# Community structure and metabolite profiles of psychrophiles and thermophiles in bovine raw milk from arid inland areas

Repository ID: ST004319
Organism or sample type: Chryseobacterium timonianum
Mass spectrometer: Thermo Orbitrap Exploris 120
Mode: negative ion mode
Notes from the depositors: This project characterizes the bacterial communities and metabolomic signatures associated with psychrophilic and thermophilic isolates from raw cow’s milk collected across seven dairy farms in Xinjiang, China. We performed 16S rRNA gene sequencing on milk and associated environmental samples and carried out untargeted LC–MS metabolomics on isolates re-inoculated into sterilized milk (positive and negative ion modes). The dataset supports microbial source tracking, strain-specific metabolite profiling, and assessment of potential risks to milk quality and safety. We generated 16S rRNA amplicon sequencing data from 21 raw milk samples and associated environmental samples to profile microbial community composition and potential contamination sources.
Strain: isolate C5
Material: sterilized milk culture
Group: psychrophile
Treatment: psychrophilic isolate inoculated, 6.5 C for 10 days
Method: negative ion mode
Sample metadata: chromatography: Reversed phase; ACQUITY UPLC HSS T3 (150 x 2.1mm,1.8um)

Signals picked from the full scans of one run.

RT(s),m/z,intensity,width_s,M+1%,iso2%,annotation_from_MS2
420,604.4637,3.4e6,5,41,8,
420,580.3411,1.3e6,2,38,-,
420,420.2191,9.4e5,3,26,-,
420,617.4672,5.0e5,3,-,-,
420,669.4527,4.5e5,27,-,-,
420,734.4902,4.1e5,2,-,-,
420,690.3735,3.3e5,2,65,-,
421,323.1545,9.1e5,2,24,-,
421,407.1874,5.5e5,10,30,-,
421,642.4790,4.2e5,2,38,-,
421,646.4748,2.5e5,3,-,-,
422,591.3706,3.0e5,3,-,-,
422,931.7221,2.5e5,7,-,-,
422,722.4922,1.4e6,2,61,28,
422,451.2748,1.2e6,4,35,15,
422,453.3021,8.4e5,3,34,-,
422,467.2154,6.2e5,3,44,-,
422,852.6927,4.2e5,34,-,-,
422,497.2804,3.9e5,4,40,-,
423,527.1820,7.5e5,25,-,-,
423,931.7071,2.6e5,7,-,-,
423,471.2043,2.6e5,3,-,-,
423,455.2679,6.4e5,3,41,-,
423,876.5083,2.6e5,36,63,-,
423,529.2822,8.7e6,2,35,7,
423,447.0652,7.7e5,3,40,25,
423,519.2539,5.8e5,3,49,31,
423,614.4479,5.7e5,3,33,-,
424,455.2092,6.7e5,7,27,-,
424,572.4373,4.4e5,3,-,-,
424,602.4481,2.9e6,4,36,-,
424,493.0708,3.7e5,3,39,-,
425,874.5813,3.2e5,9,-,-,
425,377.2989,2.8e5,26,-,-,
425,117.9290,5.6e6,1,-,-,
425,574.4528,5.1e6,3,31,7,
425,369.2438,2.9e6,3,30,-,C24H33O3-
425,576.4309,8.0e5,2,35,-,
425,116.9289,4.7e7,10,-,-,
425,618.4791,1.9e7,3,39,9,
425,604.4638,4.6e6,2,31,7,
425,617.3865,1.1e6,3,53,-,
425,393.1963,7.0e5,4,26,-,
425,718.4047,4.8e5,3,42,-,
425,528.1836,3.5e5,21,-,-,
426,381.2080,6.2e5,9,31,-,
426,723.4787,3.9e5,10,-,-,
426,491.2457,3.6e5,3,-,-,
426,588.4320,3.6e5,3,-,-,
426,630.4794,1.7e6,6,45,13,
426,591.4318,6.6e5,2,30,-,
426,381.3745,3.3e5,27,-,-,
426,660.4906,3.2e5,4,-,-,
427,117.9290,5.5e6,2,-,-,
427,223.0289,5.7e5,3,-,-,
427,116.9289,4.9e7,1,-,-,
427,118.9272,1.5e6,12,-,-,
427,586.4530,1.3e6,2,42,-,
427,873.5779,5.5e5,13,-,-,
427,299.2599,4.5e5,5,-,-,
427,469.3337,2.6e5,2,-,-,
428,695.5006,3.3e5,4,37,-,
428,423.3278,1.2e7,5,32,5,C29H43O2-
428,422.2347,1.6e6,3,35,-,C26H32NO4-
428,648.4925,2.8e5,3,58,-,
429,433.3365,2.5e6,2,29,-,
429,408.2189,1.2e6,14,30,-,
429,621.3816,4.1e5,3,57,-,
430,439.2139,3.5e6,4,31,6,C26H31O6-
430,295.2650,4.2e5,5,-,-,
430,616.4635,4.5e6,3,38,-,
430,577.3189,1.6e6,5,39,10,
430,644.4949,1.2e6,4,33,-,
430,493.2608,5.0e5,4,29,-,
430,886.6644,2.5e5,24,-,-,
430,118.9272,1.6e6,2,-,-,
430,531.4103,1.1e6,2,34,-,
431,533.4259,6.8e6,3,35,5,
431,277.2180,1.3e6,3,20,-,C18H29O2-
431,609.4940,3.8e5,3,45,-,
431,815.5012,2.5e5,3,-,-,
432,437.1979,5.4e6,3,28,-,
432,774.5457,6.7e5,26,47,-,
432,325.2181,2.3e6,3,24,-,C22H29O2-
432,625.4165,6.2e5,2,41,-,
432,453.2293,5.4e5,3,35,-,
433,630.4792,4.8e5,6,-,-,
433,551.3097,4.4e5,9,57,-,
433,773.5426,1.3e6,24,-,-,
434,600.4686,1.2e6,3,41,-,
434,388.3078,3.8e5,3,-,-,
434,339.2335,3.4e5,2,-,-,
434,395.2236,9.5e5,3,22,-,C25H31O4-
435,165.0413,3.4e6,3,5,8,
435,507.1230,2.5e6,2,44,24,
435,497.0943,8.9e5,2,40,67,
435,166.0408,3.6e5,2,-,-,
435,239.0602,2.0e7,3,-,-,
435,223.0288,6.7e6,3,-,-,
435,240.0594,2.6e6,3,12,9,
